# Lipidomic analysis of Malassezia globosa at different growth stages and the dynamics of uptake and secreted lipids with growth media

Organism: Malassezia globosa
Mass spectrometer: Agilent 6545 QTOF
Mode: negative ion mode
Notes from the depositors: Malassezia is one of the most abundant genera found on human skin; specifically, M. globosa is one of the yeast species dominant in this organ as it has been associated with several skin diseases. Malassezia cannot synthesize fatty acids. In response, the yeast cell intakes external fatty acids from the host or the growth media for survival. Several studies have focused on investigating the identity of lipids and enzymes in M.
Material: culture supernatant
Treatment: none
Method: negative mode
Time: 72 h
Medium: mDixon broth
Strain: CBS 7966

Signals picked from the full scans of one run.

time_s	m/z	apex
1395	264.056	1.0e3
1395	298.050	9.8e2
1396	418.326	2.5e3
1396	1677.393	2.0e3
1396	144.052	1.9e3
1396	114.006	1.4e3
1396	177.002	1.1e3
1396	399.294	1.0e3
1396	165.001	1.3e3
1396	557.367	1.1e3
1396	272.984	1.0e3
1396	1604.374	9.6e2
1396	186.007	2.2e3
1396	200.060	1.5e3
1396	304.052	1.4e3
1396	190.004	1.3e3
1396	607.461	1.3e3
1396	224.029	1.2e3
1396	318.104	1.1e3
1396	567.381	1.1e3
1397	265.052	1.8e3
1397	134.865	1.6e3
1397	289.059	1.5e3
1397	247.061	1.2e3
1397	1528.355	9.2e2
1397	453.291	2.4e3
1397	128.999	2.0e3
1397	203.000	1.7e3
1397	201.056	1.7e3
1397	1675.392	1.5e3
1397	277.055	1.2e3
1397	156.014	1.2e3
1397	1680.392	1.1e3
1397	240.061	9.6e2
1397	529.464	2.5e3
1397	509.318	2.0e3
1397	319.101	1.1e3
1397	149.010	9.1e2
1398	115.002	2.1e3
1398	500.366	2.0e3
1398	261.004	1.6e3
1398	1176.783	1.4e3
1398	299.203	1.2e3
1398	1606.373	9.7e2
1398	313.182	9.3e2
1398	416.325	2.1e3
1398	275.057	2.1e3
1398	274.060	1.5e3
1398	305.048	1.4e3
1398	713.624	1.4e3
1398	246.065	9.8e2
1398	430.272	2.5e3
1398	1678.393	1.9e3
1398	260.008	1.5e3
1398	104.021	1.5e3
1398	136.892	1.2e3
1399	566.383	2.3e3
1399	415.317	2.1e3
1399	232.013	2.0e3
1399	371.067	1.6e3
1399	133.010	1.6e3
1399	157.014	1.5e3
1399	431.301	1.4e3
1399	217.053	1.2e3
1399	557.358	9.9e2
1399	1603.375	1.4e3
1399	461.329	1.7e3
1399	313.218	1.7e3
1399	205.053	1.5e3
1399	112.007	1.2e3
1399	248.961	1.0e3
1399	231.014	9.6e2
1400	185.010	1.0e3
1400	462.332	1.0e3
1400	446.320	2.0e3
1400	527.449	1.8e3
1401	415.308	2.0e3
1401	429.305	1.6e3
1401	502.365	1.5e3
1401	444.322	1.5e3
1401	412.312	1.2e3
1401	297.153	9.6e2
1401	454.292	9.6e2
1401	503.321	9.3e2
1401	429.301	1.4e3
1401	149.008	1.1e3
1401	255.234	9.1e2
1402	415.324	1.8e3
1402	162.007	9.1e2
1402	770.623	1.1e3
1402	559.311	9.6e2
1403	769.621	1.2e3
1403	202.020	1.3e3
1403	129.021	1.2e3
1404	207.010	1.0e3
1404	1033.895	9.6e2
1405	487.363	1.7e3
1405	297.154	1.1e3
1405	1749.412	2.1e3
1406	1768.395	9.4e2
1407	1863.406	1.5e3
1407	1868.404	1.2e3
1407	1756.410	9.4e2
1408	102.006	1.6e3
1409	532.318	1.1e3
1411	265.149	1.2e3
1411	544.319	9.2e2
1412	542.320	1.2e3
1412	158.976	9.2e2
1414	309.174	9.4e2
1414	104.001	9.6e2
1414	118.997	9.1e2
1415	517.321	1.3e3
1415	163.003	1.2e3
1416	783.565	9.7e2
1417	559.314	1.2e3
1417	982.990	1.1e3
1417	335.014	9.2e2
1417	162.007	1.0e3
1417	513.330	1.0e3
1418	175.874	1.1e3
1418	490.314	9.3e2
1418	530.321	1.6e3
1418	532.319	1.3e3
1418	490.320	1.2e3
1418	415.323	1.2e3
1418	472.384	1.1e3
1419	558.316	1.2e3
1419	531.318	1.8e3
1420	573.310	1.1e3
1420	415.309	1.4e3
1420	559.319	1.2e3
1420	557.370	9.6e2
1421	312.172	1.2e3
1421	501.307	1.1e3
1421	813.601	1.0e3
1422	558.326	1.0e3
1423	116.920	9.5e2
1423	297.154	9.5e2
1424	543.316	1.4e3
1424	321.211	9.1e2
1425	490.320	9.8e2
1426	460.334	1.3e3
1426	769.621	1.3e3
1426	309.174	1.0e3
1426	186.007	2.1e3
1426	462.333	9.7e2
1427	313.219	1.6e3
1427	255.234	1.1e3
1427	1754.409	1.1e3
1427	242.177	1.1e3
1427	207.011	1.0e3
1427	431.300	1.0e3
1428	1176.782	2.1e3
1428	1752.411	2.0e3
1428	487.365	1.7e3
1428	261.004	1.6e3
1428	274.060	1.3e3
1428	247.062	1.3e3
1428	240.060	1.9e3
1428	264.056	1.4e3
1428	202.999	1.4e3
1428	202.002	1.2e3
1428	200.059	1.1e3
1428	557.348	9.7e2
1428	304.108	9.4e2
1428	265.053	1.9e3
1428	149.009	1.6e3
1428	201.056	1.4e3
1428	276.057	1.2e3
1428	303.055	1.1e3
1428	190.004	1.1e3
1428	529.318	1.1e3
1428	1755.411	1.0e3
1429	430.272	2.0e3
1429	305.048	2.0e3
1429	1753.411	1.5e3
1429	225.026	1.3e3
1429	399.294	1.3e3
1429	1676.394	1.1e3
1429	371.263	1.1e3
1429	129.004	1.0e3
1429	479.289	9.3e2
1429	104.021	2.5e3
1429	289.059	2.1e3
1429	1750.412	1.7e3
1429	607.461	1.6e3
1429	203.016	1.3e3
1429	277.055	1.2e3
1429	191.016	1.1e3
1429	289.110	9.5e2
1429	161.005	9.2e2
1429	144.052	2.2e3
1429	304.052	2.0e3
1429	509.317	1.8e3
1429	319.101	1.7e3
1429	313.219	1.4e3
1429	166.041	1.4e3
1429	231.013	1.1e3
1429	241.058	1.0e3
